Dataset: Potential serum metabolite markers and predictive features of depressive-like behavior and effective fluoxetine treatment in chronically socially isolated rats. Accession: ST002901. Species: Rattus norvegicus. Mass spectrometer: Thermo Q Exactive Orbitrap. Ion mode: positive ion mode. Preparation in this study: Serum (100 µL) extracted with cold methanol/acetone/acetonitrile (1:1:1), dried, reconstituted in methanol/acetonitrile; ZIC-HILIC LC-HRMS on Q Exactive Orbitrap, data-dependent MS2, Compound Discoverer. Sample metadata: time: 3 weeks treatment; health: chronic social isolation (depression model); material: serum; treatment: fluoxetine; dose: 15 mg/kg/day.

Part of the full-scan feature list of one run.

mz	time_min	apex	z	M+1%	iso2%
125.0103	3.17	6.0e5	-	-	-
238.0036	3.17	5.8e5	-	-	-
240.0559	3.17	5.1e5	-	-	-
207.0466	3.17	4.6e5	-	-	-
141.0694	3.17	3.4e5	-	-	-
142.0774	3.17	3.0e5	-	-	-
153.0694	3.23	1.3e6	-	-	-
140.0258	3.23	1.3e6	-	-	-
154.0773	3.23	1.1e6	-	-	-
144.0930	3.23	9.1e5	-	-	-
116.0610	3.23	9.0e5	-	-	-
143.0852	3.23	7.6e5	-	-	-
138.9941	3.23	7.0e5	-	-	-
725.2028	3.23	6.8e5	-	-	-
118.0648	3.23	6.2e5	-	-	-
177.0461	3.23	5.1e5	-	-	-
240.1378	3.23	4.1e5	-	-	-
152.0616	3.23	3.9e5	-	-	-
91.9499	3.23	3.6e5	-	-	-
144.0565	3.23	3.2e5	-	-	-
60.2738	3.23	2.9e5	-	-	-
67.0534	3.23	2.7e5	-	-	-
138.0092	3.23	2.6e5	-	-	-
185.1196	3.23	2.4e5	-	-	-
102.0452	3.23	2.4e5	-	-	-
89.0378	3.23	1.6e5	-	-	-
141.0098	3.28	1.6e6	-	-	-
587.1728	3.28	1.3e6	-	-	-
475.1894	3.28	7.6e5	1	40	88
237.0911	3.28	7.4e5	-	-	-
172.0878	3.28	6.5e5	-	-	-
83.0627	3.28	5.6e5	-	-	-
101.0373	3.28	5.5e5	-	-	-
130.0774	3.28	5.3e5	-	-	-
142.0229	3.28	5.1e5	-	-	-
114.0102	3.28	5.0e5	-	-	-
125.0095	3.28	4.7e5	-	-	-
149.0146	3.28	4.5e5	-	-	-
264.0530	3.28	4.5e5	-	-	-
140.9913	3.28	3.7e5	-	-	-
167.0391	3.28	3.6e5	-	-	-
127.0531	3.28	3.3e5	-	-	-
184.1115	3.28	2.4e5	-	-	-
103.0529	3.28	1.9e5	-	-	-
148.0753	3.44	1.4e6	-	-	-
227.1020	3.44	6.0e5	-	-	-
640.4393	3.44	5.4e5	1	38	-
184.0600	3.44	5.2e5	-	-	-
280.0474	3.44	4.4e5	-	-	-
170.1170	3.44	3.7e5	-	-	-
335.0208	3.44	3.1e5	-	-	-
120.0652	3.44	1.7e5	-	-	-
170.0808	3.44	1.1e5	-	-	-
217.1173	3.44	1.0e5	-	-	-
114.0659	3.44	9.3e4	-	-	-
146.0598	3.44	6.5e4	-	-	-
103.0629	3.49	1.0e6	-	-	-
284.3302	3.49	8.2e5	-	-	-
250.4581	3.49	3.2e5	-	-	-
102.0611	3.49	3.0e5	-	-	-
414.1298	3.49	1.8e5	-	-	-
102.0550	3.49	1.2e5	-	-	-
79.0500	3.49	1.1e5	-	-	-
104.0702	3.55	3.8e5	-	-	-
334.2368	3.55	3.5e5	-	-	-
219.1736	3.55	3.2e5	-	-	-
194.1173	3.55	9.5e4	-	-	-
253.0479	3.60	1.0e6	-	-	-
206.0726	3.60	9.4e5	-	-	-
61.0373	3.60	6.6e5	-	-	-
61.0271	3.60	3.1e5	-	-	-
363.2086	3.60	2.5e5	-	-	-
488.0625	3.60	1.6e5	-	-	-
61.0316	3.60	1.5e5	-	-	-
123.0852	3.60	1.5e5	-	-	-
471.0360	3.60	1.2e5	-	-	-
196.0600	3.65	1.2e6	-	-	-
325.2263	3.65	4.3e5	-	-	-
244.0269	3.65	3.3e5	-	-	-
134.0597	3.65	3.2e5	-	-	-
294.0630	3.65	2.9e5	-	-	-
164.0702	3.65	1.2e5	-	-	-
151.0611	3.71	9.9e5	-	-	-
342.3355	3.71	2.5e5	-	-	-
150.0547	3.76	5.4e5	-	-	-
67.0417	3.76	2.4e5	-	-	-
120.0554	3.76	7.3e4	-	-	-
221.1525	3.82	5.1e5	-	-	-
152.0495	3.87	1.0e6	-	-	-
221.0686	3.87	4.5e5	-	-	-
147.0914	3.93	1.3e6	-	-	-
228.2685	3.93	1.0e6	-	-	-
77.0376	3.93	1.0e6	-	-	-
529.2283	3.93	1.0e6	-	-	-
71.9893	3.93	9.2e5	-	-	-
120.0803	3.93	9.0e5	-	-	-
224.1033	3.93	8.4e5	-	-	-
257.1123	3.93	7.4e5	-	-	-
105.0689	3.93	7.3e5	-	-	-
118.0648	3.93	5.4e5	-	-	-
